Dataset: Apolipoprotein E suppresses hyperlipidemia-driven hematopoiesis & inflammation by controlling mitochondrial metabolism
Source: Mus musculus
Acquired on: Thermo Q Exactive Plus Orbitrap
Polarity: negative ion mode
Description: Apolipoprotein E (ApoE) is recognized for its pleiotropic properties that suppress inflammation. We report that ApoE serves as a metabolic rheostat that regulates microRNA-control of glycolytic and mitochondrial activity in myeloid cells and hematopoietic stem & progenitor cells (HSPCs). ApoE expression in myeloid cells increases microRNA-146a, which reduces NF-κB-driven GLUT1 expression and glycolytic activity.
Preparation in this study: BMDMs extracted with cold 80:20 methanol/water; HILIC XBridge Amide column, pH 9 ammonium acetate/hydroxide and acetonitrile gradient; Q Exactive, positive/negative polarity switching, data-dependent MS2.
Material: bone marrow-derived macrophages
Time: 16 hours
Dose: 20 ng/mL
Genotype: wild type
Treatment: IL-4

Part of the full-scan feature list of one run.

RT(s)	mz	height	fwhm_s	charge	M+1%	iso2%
650	427.0196	3.3e5	57	-	-	-
650	221.4862	2.9e5	16	-	-	-
650	636.0469	2.8e5	33	-	-	-
650	307.5059	2.8e5	11	-	-	-
650	604.0160	2.6e5	24	-	-	-
650	390.5785	2.5e5	11	-	-	-
650	821.0083	2.3e5	41	-	-	-
650	826.5260	2.3e5	8	-	-	-
650	383.5245	2.2e5	11	-	-	-
650	773.0030	2.0e5	33	-	-	-
650	469.4104	2.0e5	44	-	-	-
650	156.0014	1.9e5	15	-	-	-
650	473.7704	1.8e5	11	-	-	-
650	158.9102	1.6e5	10	-	-	-
652	140.2450	1.2e6	15	-	-	-
652	141.7960	1.2e6	15	-	-	-
652	61.2274	1.1e6	23	-	-	-
652	387.0006	9.3e5	60	-	-	-
652	838.5533	8.4e5	29	-	-	-
652	82.0034	6.3e5	26	-	-	-
652	70.3391	5.9e5	13	-	-	-
652	879.5540	5.2e5	20	-	-	-
652	345.0163	4.9e5	44	-	-	-
652	305.2238	4.8e5	129	-	-	-
652	147.0299	4.4e5	11	-	-	-
652	867.0261	3.3e5	29	-	-	-
652	302.5704	3.0e5	11	-	-	-
652	387.2322	2.9e5	24	-	-	-
652	593.0220	2.7e5	42	-	-	-
652	224.5712	2.5e5	11	-	-	-
652	134.0477	2.4e5	59	-	-	-
652	739.0038	2.1e5	16	-	-	-
652	467.9684	2.0e5	16	-	-	-
654	223.0088	1.2e6	147	-	-	-
654	387.0062	6.3e5	21	-	-	-
654	785.0227	5.4e5	18	-	-	-
654	744.0187	5.4e5	10	-	-	-
654	222.8967	4.1e5	15	-	-	-
654	263.0128	3.6e5	56	-	-	-
654	703.0176	3.5e5	8	-	-	-
654	304.4737	3.1e5	34	-	-	-
654	223.0014	2.6e5	21	-	-	-
654	686.5247	2.5e5	11	-	-	-
654	363.9858	2.4e5	33	-	-	-
654	386.7444	2.3e5	11	-	-	-
654	61.3398	2.2e5	36	-	-	-
654	511.0176	1.8e5	31	-	-	-
654	732.0200	1.8e5	13	-	-	-
654	469.3036	1.6e5	24	-	-	-
654	70.4515	1.2e5	24	-	-	-
655	881.0574	1.7e5	13	-	-	-
655	88.5639	1.6e5	26	-	-	-
657	799.0530	4.2e5	47	-	-	-
657	304.8259	3.2e5	15	-	-	-
657	141.3660	3.0e5	24	-	-	-
657	785.5233	2.0e5	15	-	-	-
659	143.0235	4.4e5	134	-	-	-
659	181.0096	2.7e5	41	-	-	-
659	574.9953	2.7e5	47	-	-	-
659	492.9907	1.8e5	15	-	-	-
659	156.0279	1.4e5	31	-	-	-
660	826.0225	4.0e5	26	-	-	-
660	744.5205	1.7e5	15	-	-	-
662	141.0371	1.1e6	29	-	-	-
662	687.5476	6.2e5	15	-	-	-
662	307.1152	3.7e5	13	-	-	-
662	140.6705	3.2e5	26	-	-	-
662	389.1187	2.2e5	23	-	-	-
662	97.0266	1.9e5	47	-	-	-
664	728.5484	9.6e5	15	-	-	-
664	769.5522	7.7e5	18	2	85	-
664	810.5532	5.5e5	16	2	59	-
664	646.5448	4.2e5	11	-	-	-
664	102.0560	3.4e5	20	-	-	-
664	470.0888	2.6e5	55	-	-	-
664	204.0045	2.2e5	7	-	-	-
664	386.9402	1.6e5	20	-	-	-
665	141.0300	6.6e5	39	-	-	-
665	851.5564	5.2e5	18	2	71	-
665	605.0555	4.6e5	8	-	-	-
665	729.0503	4.0e5	16	-	-	-
665	441.0491	3.5e5	8	-	-	-
665	523.0517	3.5e5	8	-	-	-
665	783.0577	2.9e5	10	-	-	-
665	865.0620	2.7e5	7	-	-	-
665	141.7958	2.3e5	13	-	-	-
667	141.7981	7.2e5	18	-	-	-
667	140.9916	3.8e5	18	-	-	-
667	687.0628	3.6e5	10	-	-	-
667	222.9286	3.4e5	42	-	-	-
667	359.0460	3.0e5	8	-	-	-
667	387.3105	2.4e5	21	-	-	-
667	122.0227	1.6e5	11	-	-	-
668	770.5545	3.4e5	11	-	-	-
668	304.9630	2.4e5	77	-	-	-
668	140.2500	2.2e5	16	-	-	-
668	141.0474	2.1e5	28	-	-	-
668	140.9869	2.0e5	29	-	-	-
668	223.0608	1.9e5	21	-	-	-
668	647.0471	1.6e5	8	-	-	-
